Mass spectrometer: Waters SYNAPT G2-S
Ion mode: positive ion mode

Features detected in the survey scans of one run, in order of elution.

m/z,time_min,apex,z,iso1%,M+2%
230.893,2.30,3.4e2,-,-,-
151.924,2.31,2.5e2,-,-,-
214.920,2.31,4.3e2,-,-,-
191.944,2.31,3.5e2,-,-,-
156.043,2.32,2.8e2,-,-,-
295.094,2.35,3.8e2,-,-,-
102.014,2.35,2.8e2,-,-,-
98.962,2.35,3.5e2,-,-,-
137.988,2.35,2.8e2,-,-,-
230.895,2.35,2.9e2,-,-,-
284.239,2.35,2.3e2,-,-,-
193.933,2.36,2.9e2,-,-,-
171.151,2.36,3.6e2,-,-,-
214.921,2.36,3.6e2,-,-,-
104.010,2.37,3.3e2,-,-,-
149.025,2.38,3.8e2,-,-,-
246.866,2.38,2.4e2,-,-,-
293.113,2.40,2.4e2,-,-,-
214.919,2.40,3.1e2,-,-,-
170.098,2.41,2.7e2,-,-,-
246.868,2.43,2.4e2,-,-,-
194.122,2.44,3.2e2,-,-,-
183.116,2.45,3.0e2,-,-,-
191.944,2.46,3.7e2,-,-,-
284.241,2.47,3.0e2,-,-,-
137.989,2.48,2.8e2,-,-,-
133.066,2.49,2.3e2,-,-,-
246.866,2.49,2.7e2,-,-,-
193.933,2.49,3.0e2,-,-,-
219.059,2.50,2.4e2,-,-,-
183.116,2.50,3.1e2,-,-,-
173.081,2.50,2.6e2,-,-,-
98.962,2.51,4.2e2,-,-,-
194.120,2.52,2.5e2,-,-,-
193.934,2.52,3.5e2,-,-,-
301.079,2.52,4.4e2,-,-,-
214.922,2.52,2.5e2,-,-,-
200.148,2.52,2.4e2,-,-,-
171.152,2.53,3.1e2,-,-,-
149.025,2.53,3.0e2,-,-,-
199.183,2.53,3.0e2,-,-,-
166.960,2.54,2.5e2,-,-,-
192.161,2.54,2.4e2,-,-,-
171.151,2.56,4.0e2,-,-,-
96.962,2.56,6.1e2,-,-,-
170.980,2.56,2.9e2,-,-,-
284.242,2.57,2.5e2,-,-,-
194.120,2.58,4.1e2,-,-,-
193.934,2.58,2.9e2,-,-,-
183.116,2.58,3.2e2,-,-,-
219.063,2.59,3.2e2,-,-,-
194.120,2.64,3.0e2,-,-,-
139.989,2.64,3.0e2,-,-,-
214.923,2.64,2.9e2,-,-,-
137.965,2.64,2.3e2,-,-,-
214.921,2.64,3.6e2,-,-,-
136.933,2.66,3.4e2,-,-,-
84.960,2.67,4.1e2,-,-,-
149.025,2.67,2.4e2,-,-,-
156.044,2.68,2.9e2,-,-,-
191.943,2.68,3.1e2,-,-,-
163.041,2.68,2.4e2,-,-,-
84.961,2.70,2.6e2,-,-,-
134.943,2.71,2.8e2,-,-,-
166.960,2.71,2.7e2,-,-,-
191.943,2.71,4.0e2,-,-,-
219.060,2.73,2.4e2,-,-,-
170.979,2.75,2.9e2,-,-,-
183.115,2.77,2.8e2,-,-,-
192.943,2.77,2.7e2,-,-,-
171.153,2.79,2.7e2,-,-,-
246.866,2.82,2.6e2,-,-,-
281.104,2.82,2.5e2,-,-,-
149.023,2.82,2.4e2,-,-,-
191.145,2.84,4.2e2,-,-,-
194.120,2.84,3.9e2,-,-,-
214.919,2.84,3.2e2,-,-,-
122.060,2.86,3.2e2,-,-,-
134.942,2.89,2.6e2,-,-,-
230.893,2.89,3.5e2,-,-,-
193.933,2.89,3.5e2,-,-,-
136.932,2.89,3.3e2,-,-,-
84.960,2.90,3.6e2,-,-,-
191.146,2.93,5.5e2,-,-,-
171.151,2.93,3.2e2,-,-,-
137.965,2.93,3.1e2,-,-,-
104.009,2.94,2.4e2,-,-,-
293.115,2.95,2.5e2,-,-,-
96.961,2.95,5.3e2,-,-,-
170.980,2.96,2.4e2,-,-,-
194.119,2.97,2.7e2,-,-,-
191.144,2.98,3.9e2,-,-,-
151.923,2.98,2.5e2,-,-,-
191.944,2.99,4.0e2,-,-,-
413.269,2.99,3.2e2,-,-,-
219.060,2.99,2.5e2,-,-,-
200.148,3.00,2.7e2,-,-,-
171.152,3.00,2.5e2,-,-,-
134.943,3.00,3.6e2,-,-,-
191.146,3.01,3.9e2,-,-,-
